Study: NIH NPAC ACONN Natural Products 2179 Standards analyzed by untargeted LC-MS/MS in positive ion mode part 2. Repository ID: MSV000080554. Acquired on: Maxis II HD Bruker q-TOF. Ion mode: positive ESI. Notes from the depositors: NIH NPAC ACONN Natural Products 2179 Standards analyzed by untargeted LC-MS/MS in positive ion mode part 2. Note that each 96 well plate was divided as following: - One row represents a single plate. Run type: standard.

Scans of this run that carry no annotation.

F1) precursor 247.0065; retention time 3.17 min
mass_to_charge = [90.904,91.056,97.007,108.912,109.978,118.909,125.002,127.000,138.951,140.975,140.996,143.013,143.985,147.104,148.093,153.895,159.007,161.018,168.919,168.993,171.907,171.985,173.904,182.022,186.929,187.002,189.913,204.937];
ab = [32,4,4,17,6,4,32,5,4,4,14,22,31,5,5,20,100,3,24,23,47,9,3,4,67,43,20,9];

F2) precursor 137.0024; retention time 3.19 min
mass_to_charge = [77.986,78.010,86.002,86.993,88.002,88.981,95.009,95.999,97.003,100.993,102.951,103.991,104.013,105.008,109.008,116.009,120.964,125.011];
ab = [24,4,45,70,6,4,100,85,14,12,13,8,23,7,7,26,8,7];

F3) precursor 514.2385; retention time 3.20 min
mass_to_charge = [79.007,79.018,98.976,128.987,129.058,133.104,134.996,136.973,147.001,162.988,167.027,176.991,185.004,189.011,207.018,248.158,323.020,347.039,365.046,411.199,420.220,451.076,475.725,484.233,484.734,485.235,511.087,514.237];
ab = [10,12,24,15,9,12,9,12,13,17,12,10,8,23,42,11,8,12,14,15,8,31,9,100,75,11,11,20];

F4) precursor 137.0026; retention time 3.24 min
mass_to_charge = [74.011,77.987,79.022,80.012,86.003,86.945,86.992,87.931,92.906,95.010,95.998,97.001,100.992,104.015,113.022,116.006,118.942,120.935,125.009];
ab = [6,35,3,3,31,4,42,3,4,100,79,12,5,33,5,23,5,6,3];

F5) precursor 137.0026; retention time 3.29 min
mass_to_charge = [73.941,74.011,76.998,77.985,86.002,86.992,87.928,92.991,95.009,95.133,95.999,97.003,98.999,102.952,104.015,105.014,108.011,110.861,116.002];
ab = [5,3,10,24,34,95,4,4,100,3,89,15,9,3,56,3,5,4,16];

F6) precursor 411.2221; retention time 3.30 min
mass_to_charge = [79.020,95.087,96.089,97.070,109.103,117.073,123.080,139.116,147.119,148.118,161.101,171.123,173.132,185.132,198.108,206.131,218.986,241.197,262.184,269.182,269.263,279.232,288.210,297.283,311.018,315.198,316.203,362.133];
ab = [55,28,8,9,9,21,8,11,16,13,12,9,12,10,10,9,10,27,7,20,10,8,8,13,14,100,16,8];

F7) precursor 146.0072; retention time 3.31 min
mass_to_charge = [72.937,77.988,81.014,86.005,86.992,87.054,88.970,91.948,95.008,95.999,96.048,97.000,100.942,101.921,102.951,104.014,107.002,107.950,108.961,109.025,116.911,117.001,124.992,126.968,134.923,134.947,135.924,139.027];
ab = [9,49,7,56,100,9,12,10,95,58,10,7,8,8,17,31,12,7,28,8,20,6,9,6,6,14,8,10];

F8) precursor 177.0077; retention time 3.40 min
mass_to_charge = [76.997,86.003,86.993,87.997,91.055,94.873,95.009,96.007,97.004,99.005,102.953,104.015,105.013,106.997,116.006,117.003,118.003,125.011,126.006,127.007,138.000,146.008,147.007];
ab = [7,29,31,4,8,3,100,36,19,6,5,65,19,5,25,24,7,14,4,4,3,12,18];

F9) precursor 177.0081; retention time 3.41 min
mass_to_charge = [76.997,77.988,78.991,86.002,86.995,87.998,91.054,95.009,96.007,97.004,99.005,104.015,105.013,105.053,116.005,117.001,118.002,125.012,126.007,146.007,147.003];
ab = [4,5,4,41,16,5,7,100,23,16,4,49,13,3,20,10,10,7,5,5,6];

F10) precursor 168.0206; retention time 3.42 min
mass_to_charge = [77.009,78.011,88.022,90.902,90.998,91.978,92.994,100.003,101.001,101.997,102.974,108.018,109.011,110.012,110.988,111.006,112.014,117.003,117.021,119.014,121.985,133.984,134.918,134.960,138.019,138.991,139.994,155.954];
ab = [5,7,5,14,11,16,29,100,45,41,7,27,34,41,12,16,7,5,5,5,5,7,6,9,33,25,6,8];

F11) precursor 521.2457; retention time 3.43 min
mass_to_charge = [98.977,128.987,143.084,146.998,149.137,159.001,162.995,170.998,173.013,175.153,189.010,207.025,249.031,337.032,361.199,409.205,416.215,418.730,421.342,427.218,482.239,482.745,483.241,491.243,491.745,492.255,493.246,519.337];
ab = [23,5,5,7,8,9,11,6,6,5,9,8,6,5,20,5,13,5,6,18,30,14,7,100,28,13,7,8];

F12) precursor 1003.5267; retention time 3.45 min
mass_to_charge = [73.029,79.020,83.049,85.027,97.028,111.043,115.040,127.040,129.055,131.035,149.135,155.034,159.029,163.150,173.046,173.135,175.147,191.056,207.065,215.183,225.075,301.088,421.345,422.354,439.358,440.365,457.368,458.369];
ab = [6,50,15,16,8,13,7,7,38,7,7,100,7,12,28,6,10,12,9,6,9,6,31,11,41,6,38,10];

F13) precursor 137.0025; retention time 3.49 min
mass_to_charge = [76.996,77.986,78.980,78.994,79.016,86.003,86.991,87.927,87.997,95.009,95.999,102.954,104.014,107.993,108.984,109.984,116.008,119.921,120.968,125.007];
ab = [7,45,7,13,7,38,96,26,4,100,86,11,77,6,5,6,41,5,6,7];

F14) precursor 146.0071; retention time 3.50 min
mass_to_charge = [70.958,71.927,72.938,74.935,77.993,86.003,86.060,86.947,86.993,87.928,88.966,90.948,95.010,96.000,99.933,102.948,102.994,104.015,105.002,107.992,116.976,118.942,119.002,119.922,126.968,129.918,134.921,136.930];
ab = [6,8,16,6,16,15,6,7,33,8,11,16,100,54,6,5,8,29,12,8,8,8,9,6,6,5,11,5];

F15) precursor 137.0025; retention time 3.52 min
mass_to_charge = [77.974,77.987,78.973,86.003,86.992,87.993,88.922,89.999,90.924,94.980,95.008,95.998,97.001,99.007,104.013,105.006,116.006,117.010,125.010];
ab = [4,25,10,34,80,10,4,5,4,4,100,60,9,6,51,6,14,4,6];

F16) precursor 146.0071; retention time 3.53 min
mass_to_charge = [70.934,72.936,76.997,77.986,80.010,86.002,86.993,87.991,88.968,89.900,90.948,95.008,95.997,96.014,98.962,100.940,104.015,105.904,108.956,116.004,116.908,117.906,117.969,119.917,124.935,126.966,128.955,137.934];
ab = [11,8,12,31,10,24,83,9,27,5,55,100,35,12,13,11,50,8,23,13,10,3,11,9,11,5,7,14];

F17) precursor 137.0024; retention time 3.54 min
mass_to_charge = [71.984,76.998,77.986,86.003,86.993,88.059,95.009,95.999,97.003,102.950,103.985,104.015,105.007,106.998,109.986,116.005,118.945,125.010];
ab = [4,5,12,50,76,5,100,49,16,18,9,55,20,4,5,32,3,10];

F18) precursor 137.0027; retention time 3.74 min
mass_to_charge = [72.934,76.995,77.986,78.990,86.003,86.929,86.992,87.996,90.908,95.010,95.998,97.002,99.004,104.016,105.007,108.008,116.006];
ab = [4,4,28,7,36,3,92,3,3,67,100,6,7,33,4,3,17];

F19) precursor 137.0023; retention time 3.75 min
mass_to_charge = [77.000,77.988,78.992,79.975,86.004,86.991,87.930,88.096,95.009,95.105,95.965,95.999,97.001,99.004,102.001,104.014,108.999,116.008,118.004,120.002,134.991];
ab = [4,31,6,7,19,74,5,3,100,3,5,60,11,3,4,39,3,8,4,3,5];

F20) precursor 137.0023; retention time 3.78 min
mass_to_charge = [72.941,77.037,77.988,80.015,86.003,86.992,87.085,87.994,88.912,90.009,95.009,95.047,95.998,97.006,104.014,105.940,116.007,116.994,118.947,125.008];
ab = [12,6,35,12,20,52,7,12,6,9,99,5,100,19,87,6,43,7,5,9];

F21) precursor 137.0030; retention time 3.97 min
mass_to_charge = [75.034,76.996,77.988,78.974,86.002,86.975,86.993,87.038,87.119,95.009,95.998,96.129,97.005,99.003,104.015,105.018,108.008,116.005];
ab = [3,6,22,4,21,9,31,3,4,100,42,4,6,4,19,4,4,6];

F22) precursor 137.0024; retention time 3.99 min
mass_to_charge = [71.005,73.941,77.986,78.016,78.054,78.985,81.991,83.017,85.997,86.930,86.993,87.039,87.998,89.921,95.008,95.107,96.000,96.994,100.002,100.943,102.957,104.015,104.117,107.899,107.997,108.011,109.985,120.964];
ab = [5,9,25,16,6,7,5,9,16,5,95,5,6,6,100,9,81,6,7,6,5,81,4,10,6,7,4,5];

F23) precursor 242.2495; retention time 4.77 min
mass_to_charge = [70.061,74.058,84.066,102.913,109.097,121.081,157.960,224.231,239.758,242.250];
ab = [14,8,6,6,8,9,6,4,10,100];

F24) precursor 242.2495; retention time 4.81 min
mass_to_charge = [84.079,94.905,162.056,181.096,203.878,224.237,228.890,231.909,242.248];
ab = [8,2,5,8,5,21,5,5,100];

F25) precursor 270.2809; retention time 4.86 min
mass_to_charge = [92.949,94.069,130.953,149.950,152.972,156.954,170.954,187.111,201.997,210.012,229.094,252.879,270.279];
ab = [10,6,5,6,15,10,5,6,7,12,5,6,100];

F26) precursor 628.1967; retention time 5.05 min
mass_to_charge = [73.045,91.057,149.045,167.056,223.065,224.065,225.043,226.043,227.036,267.000,281.050,283.033,285.009,286.014,287.009,297.082,299.062,300.063,301.058,355.071,356.069,357.068,359.026,371.102,372.102,373.088,429.090,445.122];
ab = [25,27,10,24,49,9,100,17,8,9,11,13,56,10,7,8,87,23,9,91,23,9,19,48,16,15,11,10];

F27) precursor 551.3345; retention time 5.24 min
mass_to_charge = [90.995,119.090,158.007,184.888,197.045,203.127,231.194,245.932,249.070,250.062,271.245,298.349,303.103,305.131,306.139,360.097,361.193,362.169,391.936,417.259,418.260,473.313,474.271,474.314,474.357,494.565,505.896,546.651];
ab = [6,10,5,5,10,7,5,5,46,6,8,27,6,45,8,7,100,7,6,54,20,71,8,15,8,7,5,5];

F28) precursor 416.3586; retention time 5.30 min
mass_to_charge = [79.020,83.084,95.085,100.075,105.048,111.121,119.084,121.101,122.102,135.119,141.832,207.213,303.311,321.313,338.344,339.344];
ab = [100,10,3,7,3,3,3,3,3,5,4,3,6,12,48,13];

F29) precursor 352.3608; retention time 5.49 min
mass_to_charge = [80.947,82.065,83.072,97.068,100.074,111.118,114.093,124.112,126.972,148.940,158.157,189.153,196.059,197.935,213.115,245.112,256.246,257.158,278.298,284.302,284.820,310.340,311.761,314.058,317.318,335.093,352.359];
ab = [2,8,12,3,11,4,2,4,3,2,3,3,2,3,3,5,2,3,3,5,3,1,3,2,2,2,100];

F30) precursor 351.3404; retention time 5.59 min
mass_to_charge = [72.044,99.056,104.972,130.922,155.048,170.965,204.120,209.020,235.096,241.074,251.062,279.184,296.332,305.239,335.124,351.336];
ab = [3,4,3,3,3,7,3,2,3,2,2,4,4,2,3,100];

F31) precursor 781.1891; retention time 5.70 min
mass_to_charge = [80.948,90.975,91.055,104.111,142.941,182.891,184.889,198.158,199.202,200.978,224.067,225.068,226.048,245.053,284.021,299.060,301.063,302.067,358.952,363.018,469.246,479.416,523.575,542.927,578.085,587.537,618.856,781.187];
ab = [8,4,3,5,3,4,5,6,3,4,4,7,5,4,5,4,5,4,4,4,4,6,3,3,3,5,4,100];

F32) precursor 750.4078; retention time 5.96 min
mass_to_charge = [331.146,693.354,694.354,695.359,709.383,710.387,711.384,712.388];
ab = [4,13,5,6,100,36,33,3];

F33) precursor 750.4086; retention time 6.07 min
mass_to_charge = [693.353,694.359,695.351,709.384,710.386,711.384,712.386];
ab = [13,5,5,100,34,30,3];

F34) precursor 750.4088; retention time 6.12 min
mass_to_charge = [331.142,693.352,694.363,695.348,709.383,710.389,711.385,712.378];
ab = [4,12,9,7,100,36,38,4];

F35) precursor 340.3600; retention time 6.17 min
mass_to_charge = [84.079,94.946,113.027,115.963,129.106,137.131,140.982,142.943,156.049,164.894,172.001,174.992,193.205,199.014,210.886,225.039,227.015,246.904,272.976,277.292,294.315,322.106,322.353,340.362];
ab = [3,5,3,3,2,4,2,4,3,2,3,2,3,2,3,3,4,3,3,5,3,2,6,100];

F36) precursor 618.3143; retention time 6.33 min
mass_to_charge = [191.144,192.145,219.095,237.102,271.077,299.027,315.057,316.054,317.037,333.067,334.068,335.066,521.226,522.227,523.223,577.292,578.301];
ab = [6,3,3,7,4,5,11,3,16,100,13,24,74,18,19,13,5];

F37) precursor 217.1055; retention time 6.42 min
mass_to_charge = [94.898,120.984,151.008,175.909,217.108];
ab = [7,11,4,6,100];

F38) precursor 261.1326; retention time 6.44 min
mass_to_charge = [73.931,91.055,92.946,115.965,116.971,135.064,147.080,156.962,162.987,170.993,176.000,180.988,192.014,194.013,204.002,207.016,228.897,233.901,261.134];
ab = [6,3,5,11,8,5,4,3,3,8,5,3,3,12,3,4,4,4,100];

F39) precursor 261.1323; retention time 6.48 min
mass_to_charge = [79.022,102.945,106.073,115.961,119.051,121.061,121.101,132.039,133.067,133.097,154.975,155.955,159.080,161.098,164.102,166.962,170.998,175.998,180.991,190.085,194.013,197.994,198.955,220.878,222.855,245.082,252.913,261.133];
ab = [3,2,3,2,3,3,3,2,9,4,3,3,7,3,3,3,6,5,11,3,9,3,2,2,2,3,4,100];

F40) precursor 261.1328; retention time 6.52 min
mass_to_charge = [92.946,107.086,110.921,115.963,116.971,121.068,122.921,126.971,143.086,145.055,150.093,152.950,154.930,156.967,159.085,170.994,172.963,174.955,190.987,194.017,196.974,228.894,229.894,233.897,234.900,243.885,251.915,261.133];
ab = [5,3,4,3,5,5,3,5,5,5,3,3,3,7,5,10,8,3,4,4,4,3,4,8,3,3,4,100];

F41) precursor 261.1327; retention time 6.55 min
mass_to_charge = [105.069,107.051,107.962,110.952,120.085,121.063,128.060,149.059,156.966,164.938,170.998,176.008,177.142,189.011,189.090,194.009,206.120,210.887,214.948,215.892,220.166,230.866,233.901,244.911,245.144,256.027,256.888,261.129];
ab = [3,3,7,6,4,4,8,4,10,3,7,3,3,4,6,10,3,3,4,4,6,7,3,4,3,5,4,100];

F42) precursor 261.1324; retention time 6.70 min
mass_to_charge = [94.040,104.907,105.038,105.070,116.973,117.069,132.056,133.065,136.919,138.936,139.958,152.968,159.079,170.995,172.011,172.962,176.001,178.990,182.948,190.004,192.982,194.008,210.881,220.880,225.895,228.899,230.869,261.132];
ab = [2,2,2,3,2,3,6,6,2,2,2,2,2,15,4,2,2,2,2,3,2,2,2,4,2,2,8,100];

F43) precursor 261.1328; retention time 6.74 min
mass_to_charge = [102.947,119.050,124.935,128.049,131.050,132.056,133.065,136.078,146.072,147.080,148.050,153.959,155.069,156.964,161.102,162.940,164.110,170.994,177.002,194.013,215.888,220.870,228.902,229.900,245.154,246.900,256.874,261.133];
ab = [11,6,4,4,8,4,7,4,8,9,4,4,5,6,10,6,4,15,3,14,4,5,8,5,4,5,6,100];

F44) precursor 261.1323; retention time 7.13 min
mass_to_charge = [105.046,115.969,116.975,123.113,126.973,132.916,133.103,143.080,145.066,149.060,152.951,154.956,155.050,170.997,172.994,179.106,180.995,187.114,193.083,206.122,210.892,220.878,228.892,233.902,237.995,244.155,245.178,261.131];
ab = [4,4,3,4,3,4,4,4,2,3,6,7,3,11,5,3,3,3,4,3,3,3,4,7,3,5,4,100];

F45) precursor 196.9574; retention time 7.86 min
mass_to_charge = [69.945,79.020,93.953,94.948,100.931,101.924,103.955,105.936,108.959,119.958,129.968,132.954,133.926,134.957,136.945,137.974,139.926,140.921,144.957,150.956,152.971,153.998,154.947,155.935,158.979,178.952,179.112,191.949];
ab = [7,8,6,10,7,6,6,8,18,12,7,12,9,100,10,6,14,9,8,9,40,7,7,8,11,14,8,6];

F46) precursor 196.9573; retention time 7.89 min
mass_to_charge = [69.932,72.930,79.020,90.947,101.950,103.960,114.941,119.964,122.939,126.966,134.957,136.952,140.945,141.933,143.010,144.982,150.955,152.966,155.947,156.026,164.942,168.968,170.959,171.910,179.961,186.999];
ab = [9,7,11,9,22,8,10,7,7,10,100,10,6,20,11,5,18,38,8,12,8,9,10,8,9,5];

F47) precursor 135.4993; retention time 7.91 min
mass_to_charge = [70.938,70.955,71.914,72.917,72.938,74.952,74.975,77.991,85.992,86.980,86.994,87.903,87.922,88.913,90.946,94.991,95.009,95.998,96.998,97.990,100.924,100.944,104.015,104.050,105.002,106.913,108.959,117.958];
ab = [20,14,17,12,70,15,12,23,41,33,81,41,16,17,100,18,67,81,16,12,14,12,92,25,21,18,57,12];

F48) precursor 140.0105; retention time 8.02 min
mass_to_charge = [78.961,78.993,79.021,80.990,86.985,88.991,94.990,97.008,99.003,101.997,102.977,104.958,108.962,109.977,110.984,118.020,119.016,122.971,124.964,125.969,134.956];
ab = [8,35,13,9,9,9,7,77,100,15,9,7,5,6,7,9,8,9,78,12,5];

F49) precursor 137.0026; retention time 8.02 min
mass_to_charge = [72.938,76.997,77.986,78.985,86.002,86.992,87.997,95.009,95.101,95.999,97.000,99.007,104.014,116.006,118.946,120.965,125.013];
ab = [5,7,20,5,38,56,5,100,3,87,13,5,49,13,3,4,11];

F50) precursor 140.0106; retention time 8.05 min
mass_to_charge = [77.990,78.995,80.002,80.991,88.989,90.993,96.964,97.008,97.996,99.004,104.957,106.952,108.996,109.950,110.008,111.993,117.014,119.008,120.024,122.974,124.965,125.002,125.970,127.958,135.941];
ab = [11,20,8,26,6,8,12,47,20,100,7,9,10,12,19,7,7,15,8,8,10,11,8,8,8];

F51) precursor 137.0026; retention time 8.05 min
mass_to_charge = [74.012,76.997,77.987,79.020,86.003,86.992,87.928,87.997,95.009,95.998,104.014,108.010,116.006,116.997,120.962,125.011];
ab = [4,4,11,4,42,65,6,3,100,74,42,4,20,5,4,7];
